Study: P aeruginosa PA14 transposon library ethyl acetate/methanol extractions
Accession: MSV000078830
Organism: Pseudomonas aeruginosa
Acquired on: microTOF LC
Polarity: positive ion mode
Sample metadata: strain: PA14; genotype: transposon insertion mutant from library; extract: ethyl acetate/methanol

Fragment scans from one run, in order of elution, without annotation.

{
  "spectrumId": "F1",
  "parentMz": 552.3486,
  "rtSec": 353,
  "MZ": [443.2619,409.2873,409.1868,357.1847,339.2704,333.1811,331.1482,317.1388,247.3056,239.1976,237.1282,235.1008,229.1479,211.1304,210.2291,209.0294,207.0252,203.0913,185.0126,182.1682,181.1521,164.1497,163.1445,158.9858,134.9913,107.0875,93.0800,71.0454],
  "i": [31,100,17,73,18,15,19,18,17,18,14,17,14,63,15,14,16,14,23,18,15,14,22,16,15,20,14,15]
}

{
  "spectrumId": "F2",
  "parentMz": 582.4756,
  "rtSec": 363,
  "MZ": [449.3168,438.3461,421.2214,408.3185,407.3144,395.3626,394.3687,385.2510,370.3521,369.3491,368.3531,363.1821,328.3126,327.1818,324.1106,314.2154,311.2938,282.2714,270.1847,256.1644,251.0991,211.0895,190.0547,188.1090,177.1280,169.0613,159.0694,124.1258],
  "i": [8,9,7,8,13,6,9,8,7,18,100,8,22,8,6,7,40,10,6,7,8,7,6,9,7,10,9,6]
}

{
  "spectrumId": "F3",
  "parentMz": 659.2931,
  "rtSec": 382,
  "MZ": [659.2867,586.5305,582.2415,512.0587,459.2210,456.3299,447.3066,391.2297,391.1288,378.2773,375.2708,371.2686,365.3236,338.0511,313.2051,309.2193,305.7433,295.1812,257.2576,226.0712,207.1449,180.1782,117.0988],
  "i": [100,11,5,8,10,7,7,18,8,6,9,12,7,9,7,11,10,10,10,9,8,10,12]
}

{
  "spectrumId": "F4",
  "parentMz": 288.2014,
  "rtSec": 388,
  "MZ": [288.1987,286.2802,286.1779,275.6923,273.1968,272.2003,258.1861,250.1508,245.1855,230.1238,228.1144,210.0963,202.0869,200.0690,189.0762,188.0691,187.0559,186.0542,184.0711,176.0727,175.0604,163.0574,160.0760,159.0665,158.0650,147.0667,146.0570,135.1174],
  "i": [100,4,39,2,8,25,7,4,3,2,2,3,10,6,2,10,6,31,3,3,47,4,3,5,3,6,6,3]
}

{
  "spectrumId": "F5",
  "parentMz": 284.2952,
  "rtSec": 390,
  "MZ": [284.2941,270.1851,240.1318,213.1321,203.0827,202.0938,201.0712,200.0692,188.0656,187.0617,186.0545,176.0948,175.0641,174.0538,168.9207,162.9843,161.0534,159.1545,147.0696,146.0597,139.1255,134.0601,121.0983,102.0942,93.0556,79.0487,69.0717],
  "i": [79,9,11,10,7,8,12,34,24,8,100,7,36,7,7,7,7,8,14,19,9,12,7,11,8,12,9]
}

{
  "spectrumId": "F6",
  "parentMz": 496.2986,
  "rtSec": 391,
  "MZ": [496.2965,494.4490,479.3521,442.2120,441.2091,435.3094,432.4018,423.2129,420.2415,376.3830,307.0934,303.1741,221.1151,190.1429,165.1642,93.0740,81.0675],
  "i": [100,6,7,9,8,6,6,6,7,9,8,12,16,10,10,7,10]
}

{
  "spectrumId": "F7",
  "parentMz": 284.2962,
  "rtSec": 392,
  "MZ": [284.2935,282.1504,276.0418,242.2204,227.1005,226.0990,203.0918,200.1954,200.0664,188.0656,187.0591,186.0545,183.0644,176.0610,175.0646,172.0750,163.1169,160.1148,158.0583,147.0619,146.0605,144.1393,132.0823,130.0610,95.0832,88.0762,85.0696,74.0584],
  "i": [100,10,8,8,11,25,7,12,9,13,7,82,9,6,7,12,8,7,12,17,6,8,9,7,7,6,8,7]
}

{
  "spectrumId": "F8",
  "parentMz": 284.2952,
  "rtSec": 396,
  "MZ": [284.2919,282.1595,269.9540,269.1064,244.1382,227.1035,226.0978,223.1380,215.2118,214.2218,202.0790,200.0804,189.0805,188.0745,186.0535,183.0726,175.0624,174.0535,158.0580,156.0769,149.1326,146.0606,135.1172,120.0552,107.0458,106.0537,105.0649,67.0525],
  "i": [100,11,6,5,4,6,24,5,5,4,9,4,5,7,38,8,30,11,7,5,5,7,7,5,5,5,5,6]
}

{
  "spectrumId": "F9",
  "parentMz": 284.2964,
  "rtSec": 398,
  "MZ": [284.2968,282.1679,266.1534,242.2296,226.0954,218.2237,214.0878,202.0842,201.0796,200.0667,198.0877,186.0549,184.0743,183.0659,176.0769,175.0637,174.0534,158.0499,150.1383,146.0598,134.0598,133.0874,120.0596,116.0593,105.0452,95.0829,93.0676,83.0824],
  "i": [100,12,10,11,53,9,12,16,17,14,11,92,10,18,12,32,16,9,10,25,12,11,19,12,10,12,10,10]
}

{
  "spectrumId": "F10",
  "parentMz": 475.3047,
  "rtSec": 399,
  "MZ": [473.3132,471.3323,460.3268,423.4215,421.2340,418.2609,401.2647,364.1824,363.1734,362.1874,309.1176,308.1218,307.1091,306.1194,273.1364,269.0540,252.0542,251.0457,250.0595,235.1397,177.1277,174.0281,173.1296,153.0735],
  "i": [4,5,7,5,5,3,6,6,71,35,4,21,75,7,6,4,7,100,22,7,6,5,6,5]
}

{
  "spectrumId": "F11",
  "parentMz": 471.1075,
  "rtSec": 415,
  "MZ": [469.3130,437.9861,433.2500,369.3302,361.2534,359.2330,319.0131,307.2383,300.9692,293.1911,286.0359,271.0341,268.0100,255.0843,243.2032,228.1362,208.0630,172.1143,171.0396,128.1417,116.0541,83.0884,48.9366],
  "i": [4,9,6,6,5,6,6,5,4,12,10,7,5,5,6,7,8,100,5,4,16,6,5]
}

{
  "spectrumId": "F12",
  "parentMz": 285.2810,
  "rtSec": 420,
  "MZ": [218.0073,212.1000,201.1611,200.0687,188.0677,187.0612,186.0568,175.1399,175.0594,174.0535,150.1384,149.0781,146.0528,132.0453],
  "i": [38,55,51,43,68,77,100,42,68,42,70,36,42,70]
}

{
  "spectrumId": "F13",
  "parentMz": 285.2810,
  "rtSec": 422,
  "MZ": [227.1744,203.0915,202.0754,201.0867,200.0673,198.0947,189.9933,188.0729,187.0562,186.0553,183.0728,175.0657,174.0452,172.0748,163.0574,159.0695,147.0654,146.0586,132.0528,130.0681],
  "i": [7,6,12,7,21,8,7,62,11,100,10,33,9,14,7,7,10,12,8,11]
}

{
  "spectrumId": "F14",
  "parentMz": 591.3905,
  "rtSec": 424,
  "MZ": [591.3927,589.3943,587.4257,567.5446,556.1679,550.4106,532.5092,523.4142,517.3219,505.3303,479.2562,445.3940,419.2356,411.2994,347.1468,304.1624,298.2112,292.3078,288.1814,286.1824,276.1687,262.1364,258.1578,225.0658,220.1776,219.1762,195.2123,188.0829],
  "i": [100,12,7,10,10,7,7,8,7,7,26,7,9,7,7,10,8,7,7,32,7,7,9,7,7,14,10,8]
}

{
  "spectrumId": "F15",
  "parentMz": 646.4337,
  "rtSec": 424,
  "MZ": [646.4280,644.4119,587.3845,586.4099,584.3975,577.4270,479.3098,474.2627,472.2885,456.2934,449.3036,303.1406,302.1426,298.1671,284.1313,283.1182,281.1482,280.1496,262.1496,234.1482,223.1003,205.0857,201.1284,179.1016,177.1450,161.1341,122.1033,121.0140],
  "i": [100,55,14,15,14,12,11,19,13,14,11,12,18,15,11,20,13,26,15,14,19,33,11,21,12,10,12,13]
}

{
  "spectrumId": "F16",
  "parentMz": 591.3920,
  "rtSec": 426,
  "MZ": [591.3838,588.9026,569.2615,551.3380,505.4018,480.2625,479.3654,479.2640,462.2578,452.3621,447.1848,390.4102,368.1307,367.1652,331.1832,289.1993,286.1769,276.1474,260.1895,254.2502,195.1499,83.0825],
  "i": [100,5,8,11,8,5,9,36,7,12,8,8,7,7,9,9,12,9,9,15,8,14]
}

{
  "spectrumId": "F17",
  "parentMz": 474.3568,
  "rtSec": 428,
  "MZ": [474.3501,472.3421,471.3432,455.2268,417.2899,413.2621,405.3228,365.1874,362.2444,361.1926,305.1362,286.1935,251.0384,249.0682,213.0201,186.0514,173.0291,172.1143,172.0495,171.0661,153.0532,141.1019,135.0432,125.0683,123.0417,79.0542],
  "i": [65,5,8,6,4,8,6,40,8,33,11,15,8,6,6,7,9,15,9,100,43,10,14,8,8,13]
}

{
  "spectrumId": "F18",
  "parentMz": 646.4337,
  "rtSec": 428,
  "MZ": [646.4258,644.3920,643.2862,586.4105,526.4074,439.1470,415.2771,336.1779,328.2317,307.1933,298.1558,288.2262,280.1576,278.1345,262.1520,260.1584,258.1469,244.1344,239.2333,224.0913,223.0936,216.1327,207.1445,202.0843,171.0144,161.1340,152.1209,137.0057],
  "i": [100,29,45,13,11,10,18,11,12,13,15,11,32,15,17,25,19,15,11,11,20,15,12,12,11,12,13,10]
}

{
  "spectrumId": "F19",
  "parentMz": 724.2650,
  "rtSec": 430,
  "MZ": [687.2130,686.2310,685.2341,684.2365,683.2308,669.2101,668.2118,667.1992,627.1626,549.2141,417.1118,415.1059,413.2721,411.3903,399.0798,393.2875,389.1397,381.0657,368.0700,361.2175,359.0517,351.0513,349.0604,333.0309,330.2168,279.1201,226.9538,223.0624],
  "i": [3,11,38,36,100,5,3,13,2,4,2,9,4,2,3,2,2,2,2,2,3,2,2,8,2,3,4,3]
}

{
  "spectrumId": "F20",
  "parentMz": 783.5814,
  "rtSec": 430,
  "MZ": [431.2797,415.2632,414.2708,413.2650,409.2857,395.3113,394.3031,393.2963,392.2851,391.2823,302.1512,301.1461,286.1725,281.1687,189.0157,170.9981],
  "i": [2,5,30,100,2,4,15,70,11,36,4,9,3,2,3,2]
}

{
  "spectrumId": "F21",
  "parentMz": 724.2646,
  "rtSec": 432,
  "MZ": [687.2082,686.2410,685.2360,684.2368,683.2350,669.1977,668.2186,667.2054,627.1708,611.1373,493.1458,461.1492,433.1177,417.1049,416.1165,415.1055,399.0916,385.1016,381.0637,377.0883,361.2139,361.0480,359.0501,343.0149,333.0365,295.1594,260.1693,241.1998],
  "i": [3,14,44,29,100,6,4,15,6,3,3,3,5,4,3,9,4,3,3,3,3,3,4,3,3,3,4,4]
}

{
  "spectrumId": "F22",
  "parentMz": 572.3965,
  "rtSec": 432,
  "MZ": [572.3915,569.4382,512.3674,462.2860,461.2724,460.2603,401.2455,400.2419,348.1483,337.0909,326.0995,314.2047,297.9694,288.1276,286.1726,275.1425,270.1740,267.1427,266.1372,265.1173,255.9099,248.1263,238.1408,220.1306,203.1190,202.1216,175.1451,159.1179],
  "i": [100,5,16,6,9,30,5,13,7,6,5,6,6,11,4,5,5,17,55,7,6,36,5,13,6,30,7,4]
}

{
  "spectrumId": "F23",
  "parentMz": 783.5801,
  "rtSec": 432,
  "MZ": [416.2773,415.2708,414.2711,413.2653,395.2910,394.3013,393.2974,392.2855,391.2827,301.1409,189.0208],
  "i": [3,3,21,100,4,14,66,7,43,7,2]
}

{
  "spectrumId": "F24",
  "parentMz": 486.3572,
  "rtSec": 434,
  "MZ": [486.3553,484.2902,483.3855,462.5592,442.2783,427.3396,425.1420,388.2217,378.1900,375.2275,374.2294,373.8829,373.2131,363.2116,362.2149,360.3210,342.2473,334.3108,321.1225,276.0943,265.0613,262.1053,253.0624,250.1002,152.0973,122.1032,94.0665],
  "i": [100,6,7,3,6,7,3,4,6,7,32,2,7,5,12,6,4,7,4,6,8,9,3,4,6,6,6]
}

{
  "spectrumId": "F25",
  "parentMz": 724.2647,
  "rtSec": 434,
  "MZ": [722.6794,721.4976,686.2305,685.4374,685.2346,684.2392,683.2349,667.2003,627.1602,467.2319,415.1078,401.0482,399.0801,386.3223,385.3385,383.3315,375.2245,367.0674,341.1823,304.1844,297.1772,295.0931,287.1758,286.1829,282.2714,260.1596,232.1295,192.0988],
  "i": [8,9,21,16,27,22,100,14,11,8,10,12,12,12,16,40,12,9,9,11,8,9,10,14,8,22,9,8]
}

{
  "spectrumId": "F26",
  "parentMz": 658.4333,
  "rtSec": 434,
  "MZ": [658.4273,599.4172,598.4055,487.2793,486.2925,462.8746,427.2717,426.2585,419.2875,324.3177,314.1367,310.1591,293.1623,292.1525,288.1985,286.1748,275.1488,274.1435,260.1688,257.1385,256.1322,247.1463,246.1496,228.1342,201.1251,187.9342,183.1159,150.1307],
  "i": [100,11,13,6,7,6,8,20,8,7,8,20,9,35,12,11,7,13,6,6,20,6,13,18,11,7,6,5]
}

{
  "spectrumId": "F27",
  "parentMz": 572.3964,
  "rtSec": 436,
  "MZ": [572.3929,570.4726,521.2417,513.3611,512.3655,471.9591,461.2819,460.2664,416.1747,400.2480,348.1218,317.1723,288.1200,267.1447,266.1387,249.1383,248.1269,232.1299,230.1143,221.1270,220.1333,203.1224,202.1223,193.1274,175.1087,174.1296,147.1160,140.1423],
  "i": [100,4,4,6,20,4,10,34,4,15,4,12,14,7,41,5,28,6,11,5,8,5,23,4,9,5,4,4]
}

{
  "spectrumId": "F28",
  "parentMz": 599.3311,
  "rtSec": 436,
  "MZ": [599.3267,597.5823,596.3896,580.5565,579.3592,562.3034,491.2876,474.3414,427.8676,425.1033,421.2484,420.2416,389.2278,381.1591,366.3479,336.3657,314.1143,309.1224,303.1672,302.2094,288.1925,286.1806,261.1669,260.1660,235.0489,232.1299,229.0038,203.1009],
  "i": [100,1,2,1,1,2,1,1,1,1,1,1,1,1,1,2,1,2,1,1,1,2,6,31,2,2,1,1]
}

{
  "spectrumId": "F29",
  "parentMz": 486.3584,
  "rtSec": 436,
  "MZ": [486.3541,484.3988,483.3842,481.5037,443.3477,383.2839,379.2202,377.1902,375.2378,374.2271,373.1958,332.2285,320.1530,262.1057,232.2173,161.1343,149.1407],
  "i": [100,3,3,7,3,4,5,6,18,73,6,4,4,15,5,7,5]
}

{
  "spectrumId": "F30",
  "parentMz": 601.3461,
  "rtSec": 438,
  "MZ": [601.3428,599.3273,530.4235,288.1927,261.1686,260.1639],
  "i": [100,70,2,2,3,3]
}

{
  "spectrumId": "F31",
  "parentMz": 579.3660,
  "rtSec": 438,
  "MZ": [577.7037,577.3655,563.3925,553.0616,535.3084,521.2873,507.2910,506.2893,505.2905,466.2224,465.2172,451.2220,450.2216,449.2241,410.1710,394.1645,393.1643,371.1829,353.2186,337.0916,318.1263,316.1059,315.1079,261.0956,240.0529,172.1336,166.0420,109.0616],
  "i": [7,21,6,6,9,6,5,32,100,6,30,5,29,81,5,13,36,7,6,36,6,11,7,5,6,6,6,5]
}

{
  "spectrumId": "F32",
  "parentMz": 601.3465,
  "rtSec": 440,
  "MZ": [601.3383,599.3233,598.4444,597.8145,583.3380,563.4209,563.2545,556.4226,555.1603,506.2803,505.2863,446.2546,395.1782,375.1959,311.3068,308.2553,291.1098,288.1917,262.1670,260.1700,257.0627,248.1683,217.1235,202.0842,195.0606,194.1004,172.0942,81.0328],
  "i": [100,14,1,1,1,1,1,1,1,2,1,1,1,1,1,1,1,1,1,2,1,1,1,1,2,1,1,1]
}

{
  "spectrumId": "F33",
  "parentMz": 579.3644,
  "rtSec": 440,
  "MZ": [577.3547,576.3805,539.4143,536.3247,536.0256,506.2841,505.2824,485.4688,465.2221,451.2330,450.2202,449.2202,441.3267,408.8979,394.1592,393.1531,392.4400,337.1020,259.0492,232.1390,199.1141,185.1309,183.0208,177.0854,174.1207,174.0534,172.1163,140.1495],
  "i": [11,8,9,14,8,19,58,8,12,10,10,100,9,9,8,27,8,21,7,9,8,11,11,9,9,7,17,7]
}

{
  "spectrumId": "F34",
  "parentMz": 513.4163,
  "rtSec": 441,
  "MZ": [513.4119,511.3540,510.4750,510.3116,509.3109,471.3325,470.3505,469.3557,459.3019,457.3233,422.4909,378.0409,358.3633,301.2011,299.3014,288.8088,287.1755,286.0424,284.2450,260.1583,259.1723,257.2365,256.1540,246.1541,208.0719,163.1467,117.0364,82.0689],
  "i": [100,3,2,11,2,3,3,2,2,2,3,2,4,3,2,4,2,3,2,2,2,2,2,4,2,3,3,2]
}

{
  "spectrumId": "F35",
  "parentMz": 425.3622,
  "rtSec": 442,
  "MZ": [425.3568,423.3223,422.3289,378.3259,351.3630,324.2709,197.1313,166.0250],
  "i": [100,12,4,4,3,3,3,2]
}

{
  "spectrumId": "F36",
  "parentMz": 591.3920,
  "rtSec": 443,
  "MZ": [591.3866,589.4297,588.5187,588.3698,534.3732,533.3641,532.3611,479.2526,461.3531,459.2061,456.3695,416.2905,369.1370,367.1222,363.1695,330.2206,314.2047,307.1037,269.1377,262.1153,217.0859,214.0817,213.0761,211.0583,185.0701,167.0696,147.0460,81.0730],
  "i": [100,11,7,7,8,8,7,15,10,7,7,7,7,9,8,7,9,8,7,7,7,7,36,15,9,7,8,8]
}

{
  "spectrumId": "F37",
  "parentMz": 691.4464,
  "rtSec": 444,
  "MZ": [691.4362,689.4869,688.4659,631.4133,628.4349,579.3213,519.2764,404.1925,326.1612,325.1660,309.1546,308.1506,307.1531,305.1695,269.0991,269.0008,252.0948,251.0875,233.0773,224.0998,223.0991,216.0721,205.0858,189.0972,187.0772,177.0839,164.0673,161.0877],
  "i": [100,15,17,26,9,9,18,12,10,13,8,7,8,7,55,11,10,67,22,8,27,8,50,7,7,7,8,8]
}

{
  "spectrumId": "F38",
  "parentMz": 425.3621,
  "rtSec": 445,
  "MZ": [425.3567,423.3202,411.4523,408.3983,408.2844,407.2953,401.4549,393.2676,391.2596,385.3071,383.3249,377.2467,351.2612,349.2287,296.2096,292.2735,270.1834,240.1105,213.1680],
  "i": [27,100,3,3,6,13,3,5,4,5,4,3,5,5,2,5,3,3,2]
}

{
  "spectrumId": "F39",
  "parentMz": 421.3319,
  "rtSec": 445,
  "MZ": [421.3258,419.3254,408.2907,407.2964,391.2777,377.2402,374.2197,307.2255,295.1903,289.0136,273.2619,251.1787,212.1363,193.1152,158.9963,149.0230,148.1140,121.0975,95.0826],
  "i": [100,26,30,59,44,27,27,29,30,47,33,27,46,33,40,93,33,41,57]
}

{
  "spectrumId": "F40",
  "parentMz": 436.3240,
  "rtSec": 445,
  "MZ": [436.3191,434.5091,433.3470,421.2979,420.3042,383.2625,380.2501,379.2798,366.2357,351.2901,324.1926,321.3152,240.1796,202.1650],
  "i": [100,2,2,4,3,2,13,2,2,2,2,2,2,3]
}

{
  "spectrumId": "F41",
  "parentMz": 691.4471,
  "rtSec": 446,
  "MZ": [689.4807,688.4750,632.4203,631.4127,519.2880,515.3351,460.2570,407.1617,404.2024,347.1451,340.2061,326.1665,325.1651,311.1146,308.1396,291.1414,290.1327,286.1801,270.1031,269.0985,252.0921,251.0894,233.0774,223.0941,215.0736,205.0825,187.0768,159.0767],
  "i": [26,29,14,24,9,10,11,10,17,15,10,10,24,14,9,10,10,9,11,40,22,100,18,9,13,31,12,11]
}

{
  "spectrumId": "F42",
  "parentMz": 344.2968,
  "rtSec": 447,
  "MZ": [342.2340,330.2659,329.2673,328.2607,315.2430,296.2865,287.2393,272.1568,258.1770,245.1642,244.1672,216.1752,202.0835],
  "i": [33,54,100,91,21,21,25,26,33,28,48,30,28]
}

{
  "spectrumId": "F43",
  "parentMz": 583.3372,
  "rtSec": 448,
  "MZ": [583.3309,581.8176,581.3674,580.4705,580.1583,540.3349,539.3221,498.2795,497.2778,451.2526,450.1971,442.2129,300.1911,284.1818,283.2585,265.1177,264.1327,240.1915,235.0822,234.1156,226.0812,225.0744,192.1437,179.0688,167.1446,163.1230,151.0777,130.1557],
  "i": [100,5,6,6,3,3,5,9,8,4,4,3,3,3,3,3,3,4,4,3,4,16,3,6,3,3,3,4]
}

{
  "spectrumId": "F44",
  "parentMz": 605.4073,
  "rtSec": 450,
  "MZ": [605.3986,603.4380,602.4346,545.3807,538.1867,505.2788,493.2655,490.3321,461.2852,457.2555,449.2406,433.2466,393.1626,381.1459,361.1805,321.1265,282.2606,281.1375,277.1544,261.1464,246.1243,226.0804,225.0754,207.0641,179.0686,177.0686,173.0879,161.0612],
  "i": [100,52,71,19,8,14,12,21,10,10,11,17,8,10,8,16,10,8,8,10,9,9,88,9,13,8,13,27]
}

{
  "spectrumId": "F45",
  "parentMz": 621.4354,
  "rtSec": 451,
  "MZ": [621.4297,619.3873,619.1092,618.4591,584.3396,583.3350,579.3274,538.2015,527.3878,520.3705,505.2870,495.2818,419.2353,366.1886,353.2417,338.0974,335.7808,327.2481,305.3194,286.1613,283.2681,277.3136,258.1371,240.0721,186.0602,181.0516,163.1468,153.0657],
  "i": [100,8,3,3,4,4,3,5,3,3,3,4,4,4,3,5,3,6,5,6,4,4,4,4,4,4,4,5]
}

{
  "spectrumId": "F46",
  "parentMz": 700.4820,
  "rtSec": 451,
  "MZ": [700.4766,641.4569,640.4541,588.3615,529.3370,528.3344,444.3181,416.2015,321.1516,320.1492,303.1404,302.1444,292.1586,288.1967,284.1378,276.1685,275.2371,274.1370,257.1411,256.1375,246.1475,228.1410,219.1383,183.1055,173.0627,168.0930,165.0574,135.0803],
  "i": [100,13,17,15,8,16,6,22,9,16,12,14,7,7,8,6,6,10,10,8,7,7,9,7,7,6,6,6]
}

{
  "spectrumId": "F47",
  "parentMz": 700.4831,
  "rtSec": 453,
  "MZ": [700.4783,641.4380,640.4596,639.5417,588.3419,528.3283,501.3101,446.2464,416.1941,402.1582,353.0969,320.1483,302.1359,293.1418,288.1936,284.1317,274.1392,256.1448,246.1299,238.1101,229.1435,228.1287,217.1888,216.0930,210.1361,201.1211,177.1104,173.0454],
  "i": [100,11,19,9,25,51,9,8,18,14,8,46,14,8,9,8,21,9,8,8,8,14,11,8,8,9,12,8]
}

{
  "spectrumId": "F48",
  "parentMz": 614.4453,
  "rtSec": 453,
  "MZ": [614.4392,575.3589,503.3150,502.3020,483.3633,419.9652,391.1901,390.1696,382.2655,346.9674,331.1241,327.2729,304.0279,299.0616,289.0249,286.0418,285.0186,283.2673,283.0527,268.9908,255.2157,241.0897,240.0813,239.0907,221.0856,220.1011,167.0528,122.1028],
  "i": [100,6,11,17,6,7,7,6,8,6,8,8,8,12,7,7,11,8,6,9,6,11,7,11,8,6,6,11]
}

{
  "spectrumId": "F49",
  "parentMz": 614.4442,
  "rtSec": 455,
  "MZ": [614.4367,612.4221,577.3517,503.3027,502.7985,502.3134,469.3989,446.2563,415.0317,401.9690,391.1924,390.1869,359.0280,357.0759,356.0741,355.0568,334.1253,326.9752,326.1459,312.2872,301.0645,300.0639,299.0626,288.0197,284.2632,281.1061,240.0827,239.1057],
  "i": [100,9,7,8,7,43,7,7,7,10,7,24,7,10,10,6,12,7,7,8,7,7,16,7,9,9,9,9]
}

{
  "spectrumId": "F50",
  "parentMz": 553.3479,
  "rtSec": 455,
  "MZ": [551.6334,551.3752,551.2548,550.6334,516.2874,512.4345,499.2876,498.2855,497.2785,443.2184,442.2164,441.2117,385.1645,327.1251,298.3511,288.1928,286.1783,261.1884,258.1584,177.1709],
  "i": [55,7,6,84,5,6,5,33,100,8,5,18,6,6,21,10,5,6,7,7]
}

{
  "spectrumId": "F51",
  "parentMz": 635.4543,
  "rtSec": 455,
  "MZ": [635.4528,633.4075,569.5306,509.2990,492.9991,466.8752,453.4077,419.2496,383.1656,364.2455,349.1933,341.2703,304.1965,295.2692,291.2306,258.1379,255.2275,189.9938],
  "i": [100,4,7,17,7,4,5,4,8,5,5,5,8,5,6,7,4,7]
}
